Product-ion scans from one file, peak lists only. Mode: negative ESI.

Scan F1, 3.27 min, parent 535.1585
strong (>30%): 57.0331 99.0435 163.0399 178.0622 193.0871
medium (5-30%): 101.0228 125.0231 499.1821
weak (<5%): 59.0122 143.0336

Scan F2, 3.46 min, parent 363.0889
strong (>30%): 79.9556 166.0523 363.0877
medium (5-30%): 167.0557 327.1115
weak (<5%): 59.0120 71.0123 80.9638 165.0562

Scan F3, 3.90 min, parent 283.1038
strong (>30%): 166.0539
medium (5-30%): 79.9560 237.0966
weak (<5%): 59.0123

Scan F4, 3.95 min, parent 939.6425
strong (>30%): 939.6488
weak (<5%): 83.0488 166.0534 225.1599 451.3308 903.6712

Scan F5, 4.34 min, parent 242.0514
strong (>30%): 61.9869

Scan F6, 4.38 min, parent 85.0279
strong (>30%): 55.0175 57.0331 85.0283
medium (5-30%): 71.0124
weak (<5%): 57.9919

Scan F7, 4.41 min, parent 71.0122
strong (>30%): 71.0123
weak (<5%): 70.7960

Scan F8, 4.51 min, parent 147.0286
strong (>30%): 121.0032
medium (5-30%): 65.9971
weak (<5%): 71.0124

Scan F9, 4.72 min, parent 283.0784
strong (>30%): 61.9870 166.0526
medium (5-30%): 79.9556

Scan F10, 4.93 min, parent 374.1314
strong (>30%): 89.0226 166.0526
medium (5-30%): 79.9556
weak (<5%): 270.0821 284.1011 374.1279

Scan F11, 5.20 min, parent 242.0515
strong (>30%): 61.9869

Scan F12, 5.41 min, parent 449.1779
strong (>30%): 164.0713 166.0524
medium (5-30%): 72.0074 79.9555 147.0437 284.1011
weak (<5%): 270.0821

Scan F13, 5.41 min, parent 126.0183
strong (>30%): 82.0279
medium (5-30%): 65.9971 126.0180
weak (<5%): 83.0317 98.0230

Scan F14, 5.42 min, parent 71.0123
strong (>30%): 71.0123
weak (<5%): 52.0602

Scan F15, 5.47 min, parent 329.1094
strong (>30%): 166.0541
medium (5-30%): 79.9555 284.1002
weak (<5%): 149.0440

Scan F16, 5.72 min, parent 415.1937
strong (>30%): 130.0856 166.0526
medium (5-30%): 79.9557 284.1006

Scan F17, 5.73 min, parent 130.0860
strong (>30%): 130.0855
weak (<5%): 73.0277 85.0277

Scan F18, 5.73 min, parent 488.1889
strong (>30%): 166.0524
medium (5-30%): 79.9556 116.0494 203.0804 284.1006
weak (<5%): 74.0233 142.0651 270.0857

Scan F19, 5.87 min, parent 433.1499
strong (>30%): 148.0433 166.0525
medium (5-30%): 79.9556 284.1012
weak (<5%): 149.0443 152.9937 270.0822

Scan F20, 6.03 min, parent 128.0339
strong (>30%): 128.0345
weak (<5%): 71.0124 82.0279 84.0436

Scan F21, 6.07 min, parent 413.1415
strong (>30%): 128.0344
medium (5-30%): 166.0524

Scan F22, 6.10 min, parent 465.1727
strong (>30%): 166.0525 180.0665
medium (5-30%): 79.9555 119.0491 163.0398 284.1012
weak (<5%): 72.0074 93.0326 270.0823 465.1763

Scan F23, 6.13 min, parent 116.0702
strong (>30%): 116.0696
weak (<5%): 73.0277 89.0130 89.9976 99.9244

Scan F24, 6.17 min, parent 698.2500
strong (>30%): 128.0345
medium (5-30%): 166.0526 413.1390
weak (<5%): 79.9556 270.0826 284.1013

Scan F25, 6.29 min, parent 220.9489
strong (>30%): 112.9870 139.0030 220.9498
medium (5-30%): 59.0125 84.9912 194.9686
weak (<5%): 71.0124 95.0124

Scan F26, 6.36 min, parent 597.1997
strong (>30%): 166.0525
medium (5-30%): 79.9557
weak (<5%): 551.1982

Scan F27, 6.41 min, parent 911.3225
strong (>30%): 166.0525
medium (5-30%): 79.9556 341.1072 551.1986
weak (<5%): 71.0124 89.0225 284.1007 608.2068

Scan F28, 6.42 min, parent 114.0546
strong (>30%): 114.0548
weak (<5%): 66.0332 86.0229 102.9873 112.0383

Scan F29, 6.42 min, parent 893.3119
strong (>30%): 166.0524
medium (5-30%): 79.9556 341.1070 551.1985
weak (<5%): 71.0124 89.0224 101.0227 179.0554

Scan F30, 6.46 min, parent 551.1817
strong (>30%): 166.0526 209.0670
medium (5-30%): 79.9557 87.0070
weak (<5%): 59.0122 85.0278 129.0185

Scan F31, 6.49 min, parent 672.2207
strong (>30%): 166.0525
medium (5-30%): 79.9555 284.1009 330.1064 341.1074
weak (<5%): 59.0121 89.0225

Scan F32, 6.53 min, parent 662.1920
strong (>30%): 166.0525 270.0819 320.0735
medium (5-30%): 79.9556 377.0822

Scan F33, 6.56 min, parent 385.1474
strong (>30%): 166.0524
medium (5-30%): 79.9556 100.0391 284.1003
weak (<5%): 72.0075

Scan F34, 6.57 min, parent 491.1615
strong (>30%): 149.0438
medium (5-30%): 89.0230 131.0331
weak (<5%): 59.0124 71.0122 73.0281 75.0070

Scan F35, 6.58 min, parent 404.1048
strong (>30%): 61.9869

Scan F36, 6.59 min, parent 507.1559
strong (>30%): 75.0070 165.0398
medium (5-30%): 129.0181
weak (<5%): 87.0073 105.0182 147.0282

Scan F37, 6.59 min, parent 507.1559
strong (>30%): 75.0070 165.0398
medium (5-30%): 129.0181
weak (<5%): 87.0073 105.0182 147.0282

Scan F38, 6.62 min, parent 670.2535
strong (>30%): 166.0526
medium (5-30%): 79.9557 100.0392 284.1010 385.1472
weak (<5%): 72.0076

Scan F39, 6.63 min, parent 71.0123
strong (>30%): 71.0122

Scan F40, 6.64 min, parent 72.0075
strong (>30%): 72.0078

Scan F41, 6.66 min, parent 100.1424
strong (>30%): 71.0122 72.0078
weak (<5%): 73.0108

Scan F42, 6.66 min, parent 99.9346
strong (>30%): 72.0077
medium (5-30%): 71.0121

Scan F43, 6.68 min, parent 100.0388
strong (>30%): 71.0122 72.0078 100.0388

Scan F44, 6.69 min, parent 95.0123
strong (>30%): 68.9968 95.0127
medium (5-30%): 76.9684

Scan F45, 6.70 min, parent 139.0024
strong (>30%): 67.0173 68.9968 95.0125
weak (<5%): 58.9258 68.0207 139.0016

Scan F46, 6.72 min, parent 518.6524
strong (>30%): 139.0031 166.0525
medium (5-30%): 79.9556 182.9915
weak (<5%): 95.0126 167.0557

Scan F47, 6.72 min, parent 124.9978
strong (>30%): 124.9980
medium (5-30%): 98.0055
weak (<5%): 53.9721 57.9743 69.0331 81.0081 82.0279 83.0126 97.0283

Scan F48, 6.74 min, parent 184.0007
strong (>30%): 100.0387
medium (5-30%): 65.0130 72.0078
weak (<5%): 71.0122 101.0425 114.0085 141.0201 155.0122

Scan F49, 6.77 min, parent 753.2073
strong (>30%): 67.0173 139.0016 182.9917
medium (5-30%): 95.0127 166.0528
weak (<5%): 68.9966 468.1025

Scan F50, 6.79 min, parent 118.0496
strong (>30%): 72.0073 74.0231
medium (5-30%): 118.0499
weak (<5%): 75.0267

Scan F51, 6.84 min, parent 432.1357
strong (>30%): 115.0026 147.0287
medium (5-30%): 71.0124
weak (<5%): 103.0382

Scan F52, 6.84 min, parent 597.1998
strong (>30%): 166.0526
medium (5-30%): 79.9557 551.1988

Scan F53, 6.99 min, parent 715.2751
strong (>30%): 145.0602 166.0525
medium (5-30%): 79.9556 127.0496 128.0345 284.1009 430.1654
weak (<5%): 84.0436 109.0386 125.0338

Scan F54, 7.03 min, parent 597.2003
strong (>30%): 166.0525
medium (5-30%): 79.9557 551.1981

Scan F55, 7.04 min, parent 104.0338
strong (>30%): 72.0074 74.0232 104.0343

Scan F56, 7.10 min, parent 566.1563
strong (>30%): 61.9869

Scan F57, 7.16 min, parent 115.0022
strong (>30%): 71.0122
medium (5-30%): 115.0022

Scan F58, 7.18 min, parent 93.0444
strong (>30%): 93.0444
medium (5-30%): 66.0332
weak (<5%): 65.0131

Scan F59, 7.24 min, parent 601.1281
strong (>30%): 96.9586

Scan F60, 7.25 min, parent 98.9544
strong (>30%): 71.0121 72.0077 98.9543
weak (<5%): 81.9516

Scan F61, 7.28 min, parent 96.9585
strong (>30%): 96.9586
medium (5-30%): 79.9557

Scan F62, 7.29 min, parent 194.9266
strong (>30%): 96.9586

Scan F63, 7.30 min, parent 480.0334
strong (>30%): 96.9586
medium (5-30%): 194.9271 382.0684

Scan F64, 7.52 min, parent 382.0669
strong (>30%): 96.9586

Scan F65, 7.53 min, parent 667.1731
strong (>30%): 96.9586
medium (5-30%): 382.0683

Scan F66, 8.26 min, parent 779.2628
strong (>30%): 166.0525
medium (5-30%): 179.0555 551.1992
weak (<5%): 113.0228 167.0561 552.1951

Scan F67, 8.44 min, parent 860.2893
strong (>30%): 166.0524
medium (5-30%): 179.0553 551.1984
weak (<5%): 167.0558 552.1941

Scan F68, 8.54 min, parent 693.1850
strong (>30%): 101.0226 113.0233 179.0550
medium (5-30%): 125.0229 143.0332 161.0441 166.0538 180.0596 221.0676 383.1168

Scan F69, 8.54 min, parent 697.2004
strong (>30%): 101.0226 113.0233 179.0549
medium (5-30%): 125.0229 131.0329 143.0331 145.9452 161.0439 221.0669 383.1175

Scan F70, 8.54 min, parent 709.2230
strong (>30%): 656.2097 656.7043
medium (5-30%): 101.0225 113.0232 143.0332 161.0438 179.0549
weak (<5%): 125.0227 323.0969 515.1647

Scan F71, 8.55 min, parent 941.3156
strong (>30%): 166.0524
medium (5-30%): 179.0554 551.1987
weak (<5%): 167.0558 284.1004 552.1943

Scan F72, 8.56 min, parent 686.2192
strong (>30%): 656.2115 656.7061
medium (5-30%): 101.0228 113.0224 143.0335 161.0442 179.0554 515.1663
weak (<5%): 323.0977 341.1072

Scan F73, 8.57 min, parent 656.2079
strong (>30%): 101.0228 113.0225 179.0555 656.2124
medium (5-30%): 125.0232 143.0335 161.0443 323.0980 341.1072 515.1668

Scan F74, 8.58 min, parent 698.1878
strong (>30%): 101.0226 179.0550 675.1859 675.6848
medium (5-30%): 113.0233 125.0228 143.0333 161.0440 168.9906 180.9907

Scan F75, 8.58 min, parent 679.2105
strong (>30%): 101.0227 179.0553 656.2100 656.7048
medium (5-30%): 113.0224 125.0231 143.0334 161.0442 221.0650 341.1068

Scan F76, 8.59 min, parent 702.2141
strong (>30%): 656.2111 656.7057
medium (5-30%): 101.0229 113.0225 143.0336 161.0444 179.0556
weak (<5%): 125.0233 221.0654 323.0978

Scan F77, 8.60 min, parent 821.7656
strong (>30%): 166.0526
medium (5-30%): 179.0555 284.1008 330.1062
weak (<5%): 113.0229 167.0559

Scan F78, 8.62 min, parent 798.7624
strong (>30%): 166.0525
medium (5-30%): 179.0554 284.1005
weak (<5%): 113.0228 167.0558

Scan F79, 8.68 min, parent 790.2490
strong (>30%): 737.2330 737.7271
medium (5-30%): 113.0232 143.0342 161.0451 179.0560
weak (<5%): 125.0227 221.0654 323.0979 738.2383

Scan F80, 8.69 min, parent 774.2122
strong (>30%): 113.0227 179.0552
medium (5-30%): 125.0233 143.0335 161.0441 164.0650 180.0592 221.0675 341.1067 383.1184

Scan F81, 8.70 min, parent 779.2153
strong (>30%): 756.2128 756.7065
medium (5-30%): 113.0228 125.0235 143.0337 161.0443 168.9909 179.0554 180.9888 289.0328

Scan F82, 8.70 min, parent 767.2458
strong (>30%): 737.2328 737.7269
medium (5-30%): 113.0225 143.0335 161.0443 179.0555
weak (<5%): 125.0232 323.0979 596.1820 656.2112

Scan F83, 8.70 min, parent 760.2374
strong (>30%): 737.2296 737.7416
medium (5-30%): 113.0231 143.0329 161.0437 179.0548
weak (<5%): 125.0227 323.0965 596.1933 656.2082

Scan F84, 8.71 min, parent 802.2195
strong (>30%): 756.2130 756.7066
medium (5-30%): 113.0227 128.0346 128.9588 143.0335 161.0442 168.9907 179.0552 180.9909

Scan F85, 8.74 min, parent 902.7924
strong (>30%): 166.0525
medium (5-30%): 179.0554 284.1006 330.1058
weak (<5%): 167.0558

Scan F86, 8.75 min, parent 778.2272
strong (>30%): 113.0225 179.0549
medium (5-30%): 125.0231 143.0333 161.0440 163.9533 221.0672 737.2307 748.2294 756.2134

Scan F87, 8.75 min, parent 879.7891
strong (>30%): 166.0525
medium (5-30%): 179.0554 284.1005
weak (<5%): 167.0558

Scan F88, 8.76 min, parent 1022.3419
strong (>30%): 166.0524
medium (5-30%): 179.0553 551.1984
weak (<5%): 167.0557 284.1004 552.1942

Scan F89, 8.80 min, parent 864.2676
strong (>30%): 818.2660 818.7549
medium (5-30%): 161.0439 179.0548
weak (<5%): 125.0231 143.0333 819.2635

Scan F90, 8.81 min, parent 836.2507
strong (>30%): 179.0549 818.2666
medium (5-30%): 125.0231 131.0333 143.0333 161.0439 181.9598 221.0673 383.1177 818.7560

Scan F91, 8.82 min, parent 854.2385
strong (>30%): 179.0549
medium (5-30%): 125.0231 143.0333 161.0439 181.9599 221.0672 383.1176 545.1718 836.2508 854.2418

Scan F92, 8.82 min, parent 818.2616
strong (>30%): 818.2679
medium (5-30%): 113.0233 143.0329 161.0436 179.0546 737.2313
weak (<5%): 125.0228 221.0668 323.0966 341.1059

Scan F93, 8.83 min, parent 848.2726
strong (>30%): 818.2699 818.7589
medium (5-30%): 143.0339 161.0445 179.0556
weak (<5%): 125.0236 323.0981 341.1076 737.2333 819.2670

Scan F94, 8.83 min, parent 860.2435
strong (>30%): 837.2379 837.7435
medium (5-30%): 143.0336 168.9907 179.0552 180.9909
weak (<5%): 125.0234 161.0441 289.0328 838.2480

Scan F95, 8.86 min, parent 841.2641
strong (>30%): 818.2697 818.7586
medium (5-30%): 143.0339 161.0445 179.0556
weak (<5%): 125.0236 221.0651 323.0983 341.1074 737.2323

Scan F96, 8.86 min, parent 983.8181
strong (>30%): 166.0525
medium (5-30%): 179.0555 284.1006 330.1059
weak (<5%): 167.0560 942.8016

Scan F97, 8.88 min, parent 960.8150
strong (>30%): 166.0524
medium (5-30%): 179.0554 284.1005
weak (<5%): 167.0558 818.2689 942.8008 943.2961

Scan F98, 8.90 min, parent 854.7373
strong (>30%): 179.0554
medium (5-30%): 125.0234 131.0338 143.0337 161.0443 180.0593 182.0721 221.0648 341.1068 383.1180

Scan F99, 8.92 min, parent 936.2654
strong (>30%): 179.0552
medium (5-30%): 143.0336 161.0442 899.2841 899.7946 917.2758 917.7750 918.2766 918.7766 936.2718

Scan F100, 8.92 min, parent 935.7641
strong (>30%): 179.0549
medium (5-30%): 143.0334 161.0440 221.0672 899.2839 899.7940 917.2747 917.7742 918.2744 918.7773
